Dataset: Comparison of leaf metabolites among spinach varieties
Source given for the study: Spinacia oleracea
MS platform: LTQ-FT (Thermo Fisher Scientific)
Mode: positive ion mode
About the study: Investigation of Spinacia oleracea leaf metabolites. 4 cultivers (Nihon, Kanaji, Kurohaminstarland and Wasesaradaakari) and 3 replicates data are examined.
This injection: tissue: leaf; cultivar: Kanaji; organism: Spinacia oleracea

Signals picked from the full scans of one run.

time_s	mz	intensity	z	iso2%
2604	778.424	1.1e4	-	-
2606	956.564	2.7e4	2	-
2606	376.031	2.5e4	-	-
2606	954.522	1.4e4	-	-
2606	779.451	8.4e3	-	-
2607	615.490	4.4e4	-	-
2607	780.563	2.4e4	-	-
2607	1120.730	2.1e4	-	-
2607	389.765	2.0e4	-	-
2609	389.773	2.9e4	-	-
2609	957.626	1.9e4	-	-
2609	775.553	1.8e4	-	-
2609	853.141	1.7e4	-	-
2609	1133.742	1.3e4	-	-
2609	778.598	1.2e4	-	-
2609	1090.825	9.9e3	-	-
2609	778.375	8.0e3	-	-
2609	775.473	7.6e3	-	-
2609	143.118	7.1e3	-	-
2609	259.506	6.7e3	-	-
2609	380.026	6.0e3	-	-
2611	613.466	3.7e4	-	-
2611	779.480	3.7e4	1	-
2611	613.502	2.2e4	-	-
2611	335.258	1.4e4	-	-
2611	969.637	1.2e4	-	-
2611	778.438	1.2e4	-	-
2611	496.329	1.2e4	-	-
2611	389.252	1.1e4	-	-
2611	955.667	9.5e3	-	-
2611	609.240	7.4e3	-	-
2612	236.184	4.6e4	-	-
2612	259.513	1.0e4	-	-
2612	758.586	1.0e4	-	-
2612	745.557	1.0e4	-	-
2612	937.634	9.6e3	-	-
2612	778.631	8.6e3	-	-
2612	613.444	7.3e3	-	-
2612	779.458	6.6e3	-	-
2614	619.437	2.0e4	-	-
2614	616.493	1.0e4	-	-
2614	778.614	7.2e3	-	-
2614	477.293	6.7e3	-	-
2614	477.322	6.0e3	-	-
2616	949.577	9.4e3	-	-
2617	142.097	2.0e4	-	-
2617	189.018	9.6e3	-	-
2617	714.521	8.2e3	-	-
2617	786.602	8.1e3	-	-
2617	957.042	7.0e3	-	-
2617	666.604	5.6e3	-	-
2617	779.431	5.3e3	-	-
2619	955.569	2.3e4	-	-
2619	1495.709	1.6e4	-	-
2619	776.525	1.2e4	-	-
2619	304.641	1.1e4	-	-
2619	408.746	9.4e3	-	-
2619	614.507	8.5e3	-	-
2619	259.506	6.5e3	-	-
2620	757.526	1.3e4	1	-
2620	477.300	9.6e3	-	-
2620	389.753	5.7e3	-	-
2622	480.283	1.5e4	-	-
2622	306.746	8.1e3	-	-
2624	654.510	3.9e4	-	-
2624	954.662	1.6e4	-	-
2624	387.769	6.1e3	-	-
2624	779.461	5.8e3	-	-
2625	376.042	2.4e4	-	-
2625	959.572	1.6e4	1	-
2627	644.589	1.4e4	-	-
2627	852.806	1.2e4	1	-
2627	782.552	1.0e4	-	-
2627	259.516	7.3e3	-	-
2627	1099.643	6.9e3	-	-
2628	954.594	4.2e4	-	-
2628	954.640	3.1e4	-	-
2628	306.742	1.6e4	-	-
2628	775.553	1.5e4	-	-
2628	938.545	1.2e4	-	-
2628	188.020	1.1e4	-	-
2628	740.523	1.1e4	-	-
2628	1279.709	1.1e4	-	-
2628	955.526	5.6e3	-	-
2630	266.232	2.5e4	-	-
2630	1101.729	5.7e3	-	-
2630	235.155	4.4e3	-	-
2632	376.030	2.2e4	-	-
2632	968.632	1.7e4	-	-
2632	778.449	8.5e3	-	-
2632	540.934	5.4e3	-	-
2633	811.919	1.7e4	-	-
2633	541.282	1.6e4	-	-
2633	613.512	8.2e3	-	-
2635	1279.208	1.6e4	-	-
2635	143.118	8.3e3	-	-
2635	844.459	7.1e3	-	-
2637	389.270	4.5e4	-	-
2637	754.539	2.1e4	-	-
2637	389.278	1.5e4	-	-
2637	760.576	9.2e3	-	-
2638	752.523	3.5e4	1	-
2638	937.541	1.6e4	-	-
2638	976.549	1.5e4	-	-
2638	949.076	1.1e4	-	-
2638	188.019	9.0e3	-	-
2640	716.514	1.4e4	-	-
2640	779.481	1.1e4	-	-
2640	394.335	9.6e3	-	-
2642	612.208	9.8e3	-	-
2643	142.097	1.5e4	-	-
2643	1103.703	1.4e4	-	-
2643	1278.705	1.0e4	-	-
2643	758.542	8.1e3	-	-
2645	236.184	3.3e4	-	-
2645	376.042	3.1e4	-	-
2645	188.019	9.0e3	-	-
2645	714.534	5.2e3	-	-
2647	1132.739	1.9e4	-	-
2647	382.029	1.3e4	-	-
2649	853.476	1.1e4	-	-
2649	758.526	8.6e3	-	-
2649	380.027	7.2e3	-	-
2649	811.381	7.0e3	-	-
2650	644.591	7.8e3	-	-
2650	235.184	5.8e3	-	-
2650	583.414	5.1e3	-	-
2654	541.281	2.1e4	-	-
2654	142.097	1.6e4	-	-
2654	610.268	5.9e3	-	-
2656	954.640	2.1e4	-	-
2656	775.522	1.8e4	-	-
2658	477.294	6.5e3	-	-
2658	715.525	5.5e3	-	-
2658	775.607	3.9e3	-	-
2659	489.274	8.0e3	-	-
2659	775.568	6.5e3	-	-
2659	380.023	5.0e3	-	-
2661	727.363	6.2e3	-	-
2661	758.586	4.5e3	-	-
2663	389.278	9.6e3	-	-
2663	280.248	7.0e3	-	-
2663	776.524	6.5e3	-	-
2663	938.569	5.2e3	-	-
2665	477.300	6.3e3	-	-
2668	389.271	2.4e4	-	-
2668	643.588	1.8e4	-	-
2668	714.481	1.2e4	-	-
2668	188.019	1.1e4	-	-
2668	480.283	8.8e3	-	-
2668	378.045	5.7e3	-	-
2670	266.232	2.3e4	-	-
2670	345.282	6.9e3	-	-
2672	376.031	1.9e4	-	-
2674	728.523	8.8e3	-	-
2674	783.574	6.8e3	-	-
2675	812.421	5.8e3	-	-
2677	658.416	1.2e4	-	-
2679	551.424	6.8e3	-	-
2679	811.436	4.0e3	-	-
2681	394.325	1.0e4	-	-
2681	595.472	6.6e3	-	-
2683	304.637	4.0e3	-	-
2688	376.042	2.2e4	-	-
2688	470.357	1.5e4	-	-
2688	485.287	1.4e4	-	-
2690	394.336	8.9e3	-	-
2690	1123.610	5.2e3	-	-
2690	376.011	4.1e3	-	-
2692	377.042	3.5e4	-	-
2692	540.599	5.8e3	-	-
2692	839.458	4.1e3	-	-
2694	762.492	1.6e4	-	-
2694	810.399	1.3e4	-	-
2694	760.575	8.4e3	-	-
2696	188.019	7.5e3	-	-
2697	810.433	9.9e3	-	-
2697	780.529	5.8e3	-	-
2699	394.329	1.0e4	-	-
2699	541.615	8.4e3	-	-
2699	763.494	7.5e3	-	-
2699	812.419	7.2e3	-	-
2699	522.345	7.1e3	-	-
2701	541.281	2.5e4	-	-
2701	714.522	6.0e3	-	-
2703	540.935	8.6e3	-	-
2703	613.501	5.1e3	-	-
2705	376.042	2.5e4	-	-
2705	266.232	2.5e4	-	-
2707	636.423	1.5e4	-	-
2707	729.527	1.0e4	-	-
2707	752.496	3.9e3	-	-
2708	188.019	7.8e3	-	-
2712	602.410	8.2e3	-	-
2712	1118.658	5.0e3	-	-
2716	378.046	6.5e3	-	-
2716	189.018	6.0e3	-	-
2717	1101.728	4.4e3	-	-
2719	381.035	1.5e4	-	-
2719	300.713	1.2e4	-	-
2721	377.041	4.0e4	-	-
2721	188.021	6.4e3	-	-
2722	304.641	9.0e3	-	-
2722	188.017	6.7e3	-	-
2722	954.591	6.3e3	-	-
2722	280.248	5.6e3	-	-
2722	394.321	4.9e3	-	-
2726	142.097	1.4e4	-	-
2726	1111.124	8.1e3	-	-
2727	541.281	2.5e4	-	-
2727	1123.611	5.6e3	-	-
2729	660.423	1.4e4	-	-
2729	618.423	7.6e3	-	-
2729	235.165	6.2e3	-	-
2730	375.255	1.7e4	-	-
2730	540.621	6.6e3	-	-
2730	608.268	6.0e3	-	-
2730	189.018	6.0e3	-	-
2732	750.476	4.5e4	1	-
2732	377.041	4.2e4	-	-
2732	750.535	1.7e4	1	-
2732	376.031	1.6e4	-	-
2732	249.206	8.3e3	-	-
2732	375.260	6.1e3	-	-
2734	602.438	1.2e4	-	-
2736	551.424	1.1e4	-	-
2736	601.444	9.9e3	1	-
2736	143.118	5.9e3	-	-
2736	1118.661	4.9e3	-	-
2737	603.432	3.0e4	-	-
2737	601.408	2.5e4	-	-
2737	650.439	1.3e4	-	-
2737	300.709	5.5e3	-	-
2739	236.184	4.2e4	-	-
2739	583.414	3.7e4	1	-
2739	599.409	1.3e4	-	-
2739	375.248	7.4e3	-	-
2739	750.450	7.2e3	-	-
2739	570.325	6.4e3	-	-
2741	188.019	7.9e3	-	-
2742	375.245	7.4e3	-	-
2742	540.955	6.0e3	-	-
2742	651.442	4.4e3	-	-
2742	380.041	3.4e3	-	-
2744	375.756	9.3e3	-	-
2744	615.404	3.4e3	-	-
2750	394.339	8.5e3	-	-
2750	540.600	7.6e3	-	-
2750	380.023	5.4e3	-	-
2751	188.019	7.9e3	-	-
2753	235.182	1.6e4	1	-
2753	810.433	8.9e3	-	-
2753	143.118	6.3e3	-	-
2753	394.730	5.7e3	-	-
2753	375.260	5.3e3	-	-
2753	1118.654	4.7e3	-	-
2755	810.902	1.5e4	-	-
2755	188.020	4.9e3	-	-
2757	658.415	9.2e3	-	-
2759	610.211	3.4e3	-	-
2763	188.020	8.5e3	-	-
2763	375.756	3.9e3	-	-
2764	377.041	4.2e4	1	-
2764	266.232	2.1e4	-	-
2764	280.248	7.1e3	-	-
2766	1141.657	1.3e4	-	-
2766	540.621	6.5e3	-	-
2766	672.423	6.1e3	-	-
2768	553.595	5.9e3	-	-
2770	676.418	1.3e4	-	-
2772	676.455	9.4e3	-	-
2772	812.419	6.0e3	-	-
2772	143.118	5.3e3	-	-
2774	810.399	1.0e4	-	-
2774	856.484	4.8e3	-	-
2775	345.282	5.9e3	-	-
2777	377.041	4.6e4	-	-
2777	1126.687	5.5e3	-	-
2777	1118.658	4.0e3	-	-
2779	856.524	3.5e4	-	-
2779	566.407	1.8e4	-	-
2779	733.557	1.7e4	-	-
2779	304.644	5.7e3	-	-
2781	565.404	2.9e4	-	-
2783	839.498	3.6e4	1	-
2783	376.042	2.3e4	-	-
2783	249.206	9.3e3	-	-
2783	249.181	6.5e3	-	-
2783	380.037	6.2e3	-	-
2785	553.261	8.3e3	-	-
2785	541.615	7.2e3	-	-
2785	612.289	5.3e3	-	-
2785	728.497	4.6e3	-	-
2787	142.097	1.1e4	-	-
2787	304.636	5.5e3	-	-
2789	624.387	1.1e4	-	-
2791	732.554	4.2e4	-	-
2791	1133.742	1.1e4	-	-
2791	610.267	5.9e3	-	-
2791	300.708	4.9e3	-	-
2793	740.494	5.4e3	-	-
2794	235.182	2.1e4	-	-
2794	380.023	5.1e3	-	-
2796	1072.237	1.8e4	-	-
2796	1111.127	7.1e3	-	-
2796	760.544	4.5e3	-	-
2798	236.184	3.6e4	-	-
2798	728.522	3.3e4	-	-
2798	1071.904	2.1e4	-	-
2798	1072.572	1.5e4	-	-
2798	540.934	5.7e3	-	-
2798	839.458	5.0e3	-	-
2800	377.041	4.7e4	-	-
2800	615.404	7.8e3	-	-
2800	602.447	6.4e3	-	-
2802	617.514	9.5e3	-	-
2802	1495.717	8.5e3	-	-
2802	732.528	6.2e3	-	-
2802	300.708	5.8e3	-	-
2802	752.525	4.8e3	-	-
2802	600.420	3.6e3	-	-
2804	601.435	4.1e4	-	-
2804	300.713	1.4e4	2	-
2804	380.041	3.8e3	-	-
2806	601.444	1.1e4	-	-
2808	300.714	1.3e4	2	-
2808	300.717	5.1e3	-	-
2808	143.118	4.6e3	-	-
2808	300.719	4.6e3	-	-
2810	583.414	3.1e4	1	-
2810	599.409	2.5e4	1	-
2810	602.438	1.9e4	-	-
2810	266.232	1.6e4	-	-
2810	729.526	1.5e4	1	-
2811	394.319	7.0e3	-	-
2813	236.184	3.4e4	-	-
2813	741.526	2.4e4	1	-
2815	189.017	5.0e3	-	-
2815	1218.773	4.8e3	-	-
2817	635.430	3.6e4	1	-
2817	797.597	7.4e3	-	-
2817	779.565	6.4e3	-	-
2817	1110.626	6.3e3	-	-
2817	617.431	5.3e3	-	-
2817	610.304	5.1e3	-	-
2823	1124.682	4.1e4	-	-
2823	857.528	1.6e4	-	-
2823	796.594	1.3e4	-	-
2823	810.399	1.1e4	-	-
2823	1105.668	6.2e3	-	-
2823	1118.657	5.9e3	-	-
2823	143.118	5.1e3	-	-
2823	633.415	4.4e3	-	-
2825	394.340	6.0e3	-	-
2830	1123.612	5.9e3	-	-
2830	811.381	5.3e3	-	-
2832	812.420	6.5e3	-	-
2832	780.542	6.4e3	-	-
2832	1101.726	5.8e3	-	-
2834	708.459	8.3e3	-	-
2834	540.935	5.8e3	-	-
2836	279.159	1.0e4	-	-
2836	839.459	6.7e3	-	-
2836	188.019	6.4e3	-	-
2838	1215.786	9.6e3	-	-
2840	810.433	7.9e3	-	-
2840	841.504	6.6e3	-	-
2840	779.504	4.5e3	-	-
2842	236.184	4.0e4	-	-
2842	1125.685	1.5e4	-	-
2842	553.261	7.8e3	-	-
2842	1253.532	7.6e3	-	-
2844	1140.656	2.7e4	-	-
2844	266.233	1.5e4	-	-
2844	768.562	1.0e4	-	-
2844	608.268	9.5e3	-	-
2844	551.351	7.1e3	-	-
2846	188.021	4.6e3	-	-
2848	726.360	2.0e4	-	-
2848	1214.781	1.1e4	-	-
2848	610.268	4.6e3	-	-
2850	698.448	1.1e4	-	-
2850	1105.671	7.1e3	-	-
2852	1139.652	3.4e4	-	-
2852	658.408	1.1e4	-	-
2852	609.243	4.2e3	-	-
2854	1366.844	1.3e4	-	-
2856	235.179	1.9e4	-	-
2856	345.282	5.0e3	-	-
2858	765.500	1.7e4	-	-
2858	280.248	5.4e3	-	-
2860	1183.666	1.2e4	2	-
2860	189.018	9.8e3	-	-
2860	249.181	9.2e3	-	-
2860	352.245	8.7e3	-	-
2860	188.018	4.8e3	-	-
2862	782.572	1.6e4	-	-
2862	382.030	1.3e4	-	-
2862	676.456	1.3e4	-	-
2862	1218.779	9.6e3	-	-
